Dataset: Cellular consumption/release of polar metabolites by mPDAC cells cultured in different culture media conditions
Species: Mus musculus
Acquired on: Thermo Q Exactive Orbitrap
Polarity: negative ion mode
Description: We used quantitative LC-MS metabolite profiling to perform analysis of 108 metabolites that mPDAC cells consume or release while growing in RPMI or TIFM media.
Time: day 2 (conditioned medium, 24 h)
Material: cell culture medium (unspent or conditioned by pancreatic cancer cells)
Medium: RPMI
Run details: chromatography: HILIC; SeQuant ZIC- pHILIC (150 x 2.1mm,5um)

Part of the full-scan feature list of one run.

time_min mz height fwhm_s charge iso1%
8.21 301.903 6.2e4 14 - -
8.21 128.692 6.0e4 15 - -
8.21 340.996 5.9e4 15 - -
8.21 206.217 5.9e4 9 - -
8.21 109.794 5.8e4 13 - -
8.21 264.923 5.7e4 16 - -
8.21 271.375 5.4e4 9 - -
8.21 188.417 5.3e4 20 - -
8.21 232.613 5.1e4 16 - -
8.21 541.275 5.0e4 13 - -
8.21 237.872 4.9e4 15 - -
8.21 98.807 4.8e4 9 - -
8.21 94.773 4.7e4 14 - -
8.21 119.946 4.4e4 15 - -
8.21 89.206 4.1e4 16 - -
8.21 85.201 4.1e4 12 - -
8.21 74.210 3.6e4 16 - -
8.21 115.907 3.0e4 11 - -
8.23 238.004 2.2e5 27 - -
8.23 218.054 2.0e5 24 - -
8.23 188.094 1.1e5 51 - -
8.23 102.057 1.0e5 93 - -
8.23 117.930 8.7e4 18 - -
8.23 350.360 7.6e4 16 - -
8.23 257.006 6.9e4 7 - -
8.23 262.051 6.5e4 16 - -
8.23 238.130 6.4e4 56 - -
8.23 221.007 6.1e4 15 - -
8.23 205.874 5.9e4 16 - -
8.23 227.131 5.1e4 11 - -
8.23 192.244 5.1e4 16 - -
8.23 156.131 4.9e4 8 - -
8.23 133.056 4.7e4 7 - -
8.23 261.008 4.6e4 9 - -
8.23 115.965 4.5e4 9 - -
8.23 115.041 4.5e4 11 - -
8.23 85.198 4.2e4 13 - -
8.23 114.935 4.1e4 24 - -
8.23 74.216 3.6e4 16 - -
8.25 269.096 1.3e5 8 - -
